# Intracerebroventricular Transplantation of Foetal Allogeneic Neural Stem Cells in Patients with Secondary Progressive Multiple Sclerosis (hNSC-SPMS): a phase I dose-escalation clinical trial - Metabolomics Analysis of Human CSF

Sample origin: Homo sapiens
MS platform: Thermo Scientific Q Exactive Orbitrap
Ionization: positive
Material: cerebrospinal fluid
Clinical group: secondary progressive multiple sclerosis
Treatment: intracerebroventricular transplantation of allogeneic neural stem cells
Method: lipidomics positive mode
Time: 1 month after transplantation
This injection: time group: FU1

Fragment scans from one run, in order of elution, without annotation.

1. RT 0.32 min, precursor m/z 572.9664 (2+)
292.9583: 5; 268.9984: 56; 244.9540: 60; 186.9953: 100; 162.9514: 8; 128.9536: 52; 104.9927: 98; 80.9485: 39

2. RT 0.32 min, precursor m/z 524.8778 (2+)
342.4120: 4; 268.9980: 9; 244.9540: 77; 220.9088: 19; 186.9952: 44; 162.9509: 12; 128.9536: 60; 104.9927: 99; 80.9485: 100

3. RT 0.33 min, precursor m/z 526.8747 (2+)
268.9980: 13; 246.9511: 36; 244.9536: 58; 222.9072: 13; 186.9952: 45; 162.9511: 8; 128.9537: 82; 104.9927: 100; 82.9456: 38; 80.9486: 78

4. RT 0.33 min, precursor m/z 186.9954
104.9927: 100

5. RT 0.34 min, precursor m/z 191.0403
191.0403: 100; 173.0298: 15; 167.0558: 1; 62.9827: 2

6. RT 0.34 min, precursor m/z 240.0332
158.0301: 100; 80.9486: 11

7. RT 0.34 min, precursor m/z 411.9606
344.4009: 20; 219.1049: 16; 186.9955: 21; 128.9535: 18; 105.9963: 28; 104.9927: 100; 82.9457: 63; 62.0905: 13

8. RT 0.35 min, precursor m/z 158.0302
158.0294: 100; 142.1823: 21; 134.9969: 24; 120.0845: 21; 100.0754: 20; 98.0604: 21

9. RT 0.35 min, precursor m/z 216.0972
216.0973: 100; 175.0574: 17; 114.9452: 8; 90.9252: 7; 76.0884: 8; 53.0762: 7

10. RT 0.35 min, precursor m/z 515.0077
268.9982: 39; 186.9953: 100; 128.9536: 23; 104.9927: 83

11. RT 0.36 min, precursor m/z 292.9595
128.9536: 100

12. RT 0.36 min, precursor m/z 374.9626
128.9536: 100

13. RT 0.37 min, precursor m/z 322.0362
299.0608: 22; 178.0808: 7; 158.0302: 100; 128.9540: 6; 97.9914: 6; 91.0847: 6; 60.0289: 5

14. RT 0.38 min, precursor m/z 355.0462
335.8085: 4; 331.7029: 4; 298.3138: 4; 285.0100: 11; 231.0324: 8; 191.0767: 36; 191.0402: 100; 128.9536: 18; 91.0580: 20; 62.9825: 8

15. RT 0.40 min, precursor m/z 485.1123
485.1125: 100; 230.1195: 10; 144.9275: 19; 128.9534: 30; 112.1444: 10; 98.9194: 17; 96.9223: 18; 62.9828: 12

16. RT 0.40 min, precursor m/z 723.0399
662.6624: 27; 536.4435: 28; 299.3130: 30; 268.9992: 36; 226.9884: 100; 186.9947: 42; 140.1391: 25; 128.9537: 54; 104.9924: 27; 62.9826: 34

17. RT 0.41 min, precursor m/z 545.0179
521.4398: 33; 135.0029: 100; 128.9539: 77; 104.9926: 36; 91.9233: 26; 86.0043: 25

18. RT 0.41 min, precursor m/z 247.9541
225.0430: 99; 105.9961: 29; 104.9927: 100; 82.9457: 70

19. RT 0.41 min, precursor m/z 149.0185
80.0381: 7; 62.9826: 100

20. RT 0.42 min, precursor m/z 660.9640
535.1953: 35; 480.5390: 34; 204.2168: 27; 154.0207: 33; 128.9536: 100

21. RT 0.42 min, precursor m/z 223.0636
223.0635: 100; 207.0319: 15; 186.0377: 3; 104.9925: 10; 91.0578: 5; 82.9455: 23; 80.9486: 28

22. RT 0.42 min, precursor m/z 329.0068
247.0039: 11; 128.9538: 18; 104.9927: 100; 82.9457: 5; 78.9562: 7

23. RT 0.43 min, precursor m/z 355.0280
318.1571: 15; 285.0096: 34; 254.2910: 15; 191.0771: 79; 191.0398: 100; 176.1013: 16; 140.9900: 14; 134.0689: 14; 128.9540: 44; 91.0582: 66

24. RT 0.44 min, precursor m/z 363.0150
336.3511: 51; 233.5437: 46; 212.9725: 59; 127.3195: 48; 104.9929: 100; 81.3807: 52; 67.5746: 50; 64.7377: 48; 61.7508: 47; 54.4483: 43

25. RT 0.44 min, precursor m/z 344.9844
262.9807: 28; 198.9902: 7; 128.9539: 6; 104.9927: 100; 92.8888: 5; 62.9825: 10

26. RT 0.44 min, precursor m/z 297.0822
283.0311: 100; 121.3815: 29; 114.2376: 29; 106.8016: 29; 101.1425: 34; 91.0577: 32; 67.7608: 33; 65.4680: 27; 57.7642: 27; 52.7342: 27

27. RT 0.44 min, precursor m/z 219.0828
219.0825: 100; 206.9116: 11; 177.0610: 35; 159.0508: 58; 149.8837: 11; 134.9964: 13; 98.9760: 15; 96.9219: 12; 78.9564: 14; 62.9826: 22

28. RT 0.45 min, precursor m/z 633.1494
633.1494: 100; 365.2450: 48; 128.9539: 94; 104.9936: 54; 101.9180: 43; 59.0110: 45

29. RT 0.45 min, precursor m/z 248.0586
225.0431: 82; 105.9958: 17; 104.9927: 100; 91.1156: 11; 82.9454: 27; 53.9752: 10

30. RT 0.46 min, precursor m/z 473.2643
59.0613: 100

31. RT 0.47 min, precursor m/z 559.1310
559.1312: 100; 269.0003: 24; 226.9885: 65; 186.9950: 33; 144.9851: 49; 127.8468: 16; 104.9928: 35; 84.0913: 13; 68.0703: 14; 62.9826: 64

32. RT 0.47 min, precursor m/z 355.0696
285.0098: 35; 191.0767: 24; 191.0399: 35; 174.8205: 15; 91.0580: 100; 73.0471: 17; 54.9812: 13

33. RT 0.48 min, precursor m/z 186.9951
104.9927: 100

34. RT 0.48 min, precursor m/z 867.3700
453.1668: 100; 128.9536: 5

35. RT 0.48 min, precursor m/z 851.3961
437.1934: 100

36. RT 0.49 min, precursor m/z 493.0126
329.0071: 16; 312.2032: 10; 247.0044: 61; 235.7659: 10; 219.9753: 9; 186.9955: 24; 128.9537: 22; 104.9927: 100; 85.0263: 8

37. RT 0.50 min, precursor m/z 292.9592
128.9536: 100

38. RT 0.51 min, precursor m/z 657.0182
329.0069: 52; 264.1595: 41; 247.0014: 100; 245.8029: 42; 186.9957: 56; 149.9771: 36; 104.9928: 57

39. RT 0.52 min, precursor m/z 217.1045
217.1051: 100; 165.2570: 13; 111.6082: 11; 81.7610: 11; 75.4562: 10; 53.4077: 9; 50.0028: 9

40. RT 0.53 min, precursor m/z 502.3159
404.1069: 8; 315.2279: 7; 275.7421: 7; 132.0365: 7; 88.1127: 100; 62.0344: 6

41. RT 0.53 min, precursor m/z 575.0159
523.1879: 27; 330.2191: 26; 329.0064: 49; 247.0042: 86; 242.2559: 23; 128.9539: 30; 117.0910: 23; 104.9928: 100; 96.8551: 22; 71.9443: 20

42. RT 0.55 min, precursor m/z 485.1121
485.1095: 100; 143.9250: 26; 107.0978: 22; 80.5336: 23; 66.7165: 19; 51.1157: 18

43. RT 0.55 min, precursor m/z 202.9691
179.0767: 18; 161.0660: 18; 160.1964: 6; 137.9982: 6; 137.0296: 95; 120.9666: 10; 119.0192: 100; 114.9672: 6; 101.0089: 13; 62.9826: 13

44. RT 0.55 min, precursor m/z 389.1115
252.1090: 73; 157.2366: 77; 132.6811: 80; 104.9932: 100; 66.6005: 63; 64.1866: 67; 53.7511: 57

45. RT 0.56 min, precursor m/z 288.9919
274.8291: 28; 206.9890: 40; 163.1188: 25; 104.9928: 100; 64.9783: 83

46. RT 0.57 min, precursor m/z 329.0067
247.0033: 17; 104.9928: 100

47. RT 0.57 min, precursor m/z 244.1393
184.0820: 5; 179.0764: 71; 161.0658: 82; 160.0457: 26; 142.0350: 54; 137.0296: 64; 119.0192: 100; 101.0089: 11

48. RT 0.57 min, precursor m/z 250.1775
250.1774: 100; 229.0012: 72; 144.0878: 64; 98.9440: 48

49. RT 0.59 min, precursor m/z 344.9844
341.0630: 5; 263.9971: 7; 262.9822: 31; 248.0174: 6; 247.1532: 5; 240.0538: 7; 200.0588: 6; 137.8921: 6; 104.9927: 100; 94.9919: 5

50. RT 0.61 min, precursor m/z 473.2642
59.0613: 100

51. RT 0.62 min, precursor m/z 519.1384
473.9276: 80; 437.1924: 100; 164.5165: 81; 151.6388: 83; 71.3179: 70; 50.5638: 56

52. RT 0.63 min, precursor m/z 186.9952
104.9927: 100

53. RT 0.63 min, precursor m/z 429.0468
359.0313: 81; 293.0457: 66; 282.2775: 64; 167.0554: 100; 154.9758: 59

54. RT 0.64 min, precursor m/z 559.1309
559.1269: 100; 455.6583: 37; 362.3962: 37; 281.9666: 46; 186.9972: 36; 168.0583: 37; 106.0758: 39; 101.8976: 34

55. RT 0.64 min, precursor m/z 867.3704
834.1691: 63; 625.4783: 72; 468.9099: 61; 453.1650: 100; 413.2087: 61; 192.0695: 57; 171.0771: 74; 62.9239: 43; 60.9936: 43

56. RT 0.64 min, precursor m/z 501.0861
357.7439: 100; 143.6654: 89; 115.6087: 92; 91.1285: 83; 69.0751: 75

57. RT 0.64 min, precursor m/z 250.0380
229.0007: 87; 227.0209: 100; 174.0386: 86; 119.8414: 87

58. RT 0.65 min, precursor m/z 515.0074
386.2141: 6; 354.9780: 7; 302.0811: 7; 272.6975: 6; 268.9973: 37; 205.0049: 6; 186.9954: 100; 104.9928: 83

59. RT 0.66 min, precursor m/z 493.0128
247.0038: 89; 186.9954: 24; 104.9930: 100; 62.0058: 13

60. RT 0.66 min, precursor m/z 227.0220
227.0208: 11; 181.0741: 9; 163.0631: 11; 162.0428: 12; 144.9848: 17; 144.0324: 23; 139.0273: 15; 131.8817: 5; 121.0168: 18; 62.9826: 100

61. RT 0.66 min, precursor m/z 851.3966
775.4366: 24; 469.2096: 23; 437.1958: 100; 339.8721: 24; 298.7086: 24; 202.7904: 20; 101.0578: 18

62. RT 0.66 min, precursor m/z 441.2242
441.2228: 100; 352.9113: 92; 235.9443: 81; 206.1600: 78; 173.0091: 89; 130.8904: 70; 52.9009: 55

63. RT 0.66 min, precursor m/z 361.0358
263.2105: 98; 252.5049: 99; 179.9986: 100; 160.6632: 79; 88.3604: 86; 85.4563: 70; 70.0135: 72; 59.8730: 71; 51.6194: 65

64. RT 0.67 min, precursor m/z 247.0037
221.9688: 4; 104.9928: 100; 82.9457: 7

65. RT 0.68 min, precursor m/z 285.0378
285.0381: 31; 277.7024: 10; 236.8520: 11; 227.0395: 71; 227.0208: 18; 225.0617: 54; 225.0428: 100; 137.0004: 23; 120.9665: 19; 62.9826: 75

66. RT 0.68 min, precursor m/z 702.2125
302.5567: 100; 283.6505: 92; 256.6413: 94; 173.5194: 85; 123.6980: 88; 117.0746: 84; 102.1044: 84; 97.6836: 95; 90.8486: 90; 76.9314: 92

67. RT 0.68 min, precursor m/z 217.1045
217.1051: 100; 129.6795: 15; 111.5957: 12; 100.4193: 13; 80.0510: 13; 73.7885: 12; 62.7274: 11; 61.0483: 11; 59.7362: 12

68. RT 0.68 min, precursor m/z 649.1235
581.1335: 91; 405.6617: 100; 77.0828: 93; 61.9991: 76; 55.0504: 59

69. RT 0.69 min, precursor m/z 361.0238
358.8304: 82; 269.0055: 100; 173.9925: 77; 170.9211: 77; 158.8153: 75; 149.0580: 85; 119.9757: 76; 114.0148: 77; 90.9151: 75

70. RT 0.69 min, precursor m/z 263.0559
263.0558: 100; 179.0766: 37; 161.0663: 42; 137.0295: 31; 119.0194: 50; 104.9927: 82

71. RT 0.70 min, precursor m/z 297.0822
283.0304: 100; 266.9990: 29; 256.2643: 23; 219.7756: 17; 198.8708: 16; 151.8105: 14; 100.1401: 15; 97.0622: 14; 91.0576: 28; 74.0044: 13

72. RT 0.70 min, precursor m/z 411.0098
395.1007: 11; 278.9050: 11; 247.0038: 63; 136.8401: 10; 104.9927: 100

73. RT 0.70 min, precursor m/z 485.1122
485.1094: 100; 483.4142: 43; 215.3403: 32; 121.5539: 32; 120.1920: 35; 106.5833: 36; 83.5586: 32; 61.5003: 31

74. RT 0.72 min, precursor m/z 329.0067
247.0040: 18; 227.0228: 5; 104.9927: 100

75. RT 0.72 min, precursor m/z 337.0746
337.0750: 100; 70.7034: 3; 62.7934: 4; 54.5256: 2

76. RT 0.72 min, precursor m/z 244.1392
184.0818: 6; 179.0764: 75; 161.0658: 87; 160.0456: 29; 142.0350: 56; 137.0296: 54; 119.0191: 100; 101.0092: 9

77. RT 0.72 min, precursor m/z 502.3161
231.8038: 16; 166.0686: 15; 92.0924: 13; 88.1126: 100; 78.9187: 13

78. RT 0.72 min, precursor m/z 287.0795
247.0116: 44; 229.0010: 43; 227.0410: 42; 227.0217: 100; 223.1077: 26; 204.9934: 34; 185.0552: 23; 128.9536: 24; 104.9924: 20; 62.9825: 34

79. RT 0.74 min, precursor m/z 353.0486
276.8441: 31; 267.6768: 23; 128.9535: 100; 115.1652: 23; 87.0754: 21; 83.7756: 22; 77.4382: 19; 63.2437: 18; 54.2642: 16; 51.4039: 18

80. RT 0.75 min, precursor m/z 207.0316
192.8110: 28; 161.0476: 41; 151.8798: 29; 143.0363: 100; 138.0174: 29; 110.9044: 28

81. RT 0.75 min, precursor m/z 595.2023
505.1805: 50; 265.1909: 58; 249.0024: 48; 152.1679: 44; 119.1033: 49; 98.0541: 52; 59.0611: 100

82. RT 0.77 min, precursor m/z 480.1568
385.8739: 62; 381.7271: 73; 301.7033: 60; 91.0579: 100; 67.0695: 43

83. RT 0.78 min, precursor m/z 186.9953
104.9927: 100

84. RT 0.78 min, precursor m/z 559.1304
559.1316: 100; 414.8434: 69; 380.0191: 68; 294.1742: 63; 202.8889: 69

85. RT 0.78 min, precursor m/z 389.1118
280.2528: 62; 196.9750: 56; 104.9929: 100; 75.1941: 60; 54.2595: 42; 51.5829: 44; 51.4496: 38

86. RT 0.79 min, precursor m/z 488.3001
187.1548: 28; 152.8337: 28; 139.9533: 26; 119.0856: 44; 74.0973: 100

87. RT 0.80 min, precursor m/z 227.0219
227.0215: 40; 209.8997: 14; 181.0744: 18; 163.0634: 24; 162.0433: 33; 144.0324: 79; 139.0269: 41; 135.0691: 14; 121.0169: 47; 62.9826: 100

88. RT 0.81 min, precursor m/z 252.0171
247.0122: 100; 229.0003: 97; 189.0532: 79; 56.9948: 82

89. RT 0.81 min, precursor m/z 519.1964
437.1942: 100; 227.4860: 16; 216.4930: 12; 120.0280: 11; 70.7600: 11; 65.2866: 12; 63.6455: 11; 60.1053: 10

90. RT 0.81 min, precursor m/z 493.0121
408.2542: 29; 361.2713: 32; 361.2267: 34; 309.7076: 33; 247.0043: 68; 234.8460: 30; 177.1836: 26; 104.9929: 100; 74.0562: 24; 72.8881: 27

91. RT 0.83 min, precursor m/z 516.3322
267.8019: 29; 145.7523: 25; 142.6402: 25; 136.3286: 25; 105.2173: 25; 102.1283: 100; 96.2540: 23; 92.1614: 26; 51.4693: 21; 51.1370: 20

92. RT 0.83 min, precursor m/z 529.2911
272.7167: 49; 259.9837: 37; 246.8062: 40; 243.0548: 40; 180.9965: 39; 115.0867: 100; 114.9765: 32; 99.8733: 37; 51.0107: 29

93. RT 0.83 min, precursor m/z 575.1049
353.0982: 91; 143.9072: 84; 89.0704: 100; 88.0554: 72; 80.0698: 78; 55.9957: 66

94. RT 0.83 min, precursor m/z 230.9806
200.1218: 91; 193.8147: 90; 173.2464: 93; 162.7469: 100; 72.1532: 89

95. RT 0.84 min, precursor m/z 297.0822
283.0301: 100; 281.0515: 25; 266.9987: 21; 265.0206: 7; 225.0427: 15; 91.0581: 27; 73.0475: 7

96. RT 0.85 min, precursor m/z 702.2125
605.6199: 99; 269.7618: 99; 201.8760: 86; 200.0523: 100; 113.9241: 97; 84.8718: 76; 77.1098: 78; 69.9036: 78

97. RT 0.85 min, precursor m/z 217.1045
217.1042: 100; 204.8594: 19; 149.8556: 15; 121.8560: 15; 53.8965: 14

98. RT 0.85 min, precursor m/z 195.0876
195.0877: 100; 193.0822: 12; 167.9379: 14; 122.9110: 11; 89.0604: 18

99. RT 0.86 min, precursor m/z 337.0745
337.0749: 100; 246.5900: 4; 202.6165: 4; 146.8279: 4; 97.2001: 5; 57.7495: 4

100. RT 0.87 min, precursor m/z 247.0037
166.8137: 4; 124.0874: 5; 109.8966: 4; 104.9928: 100
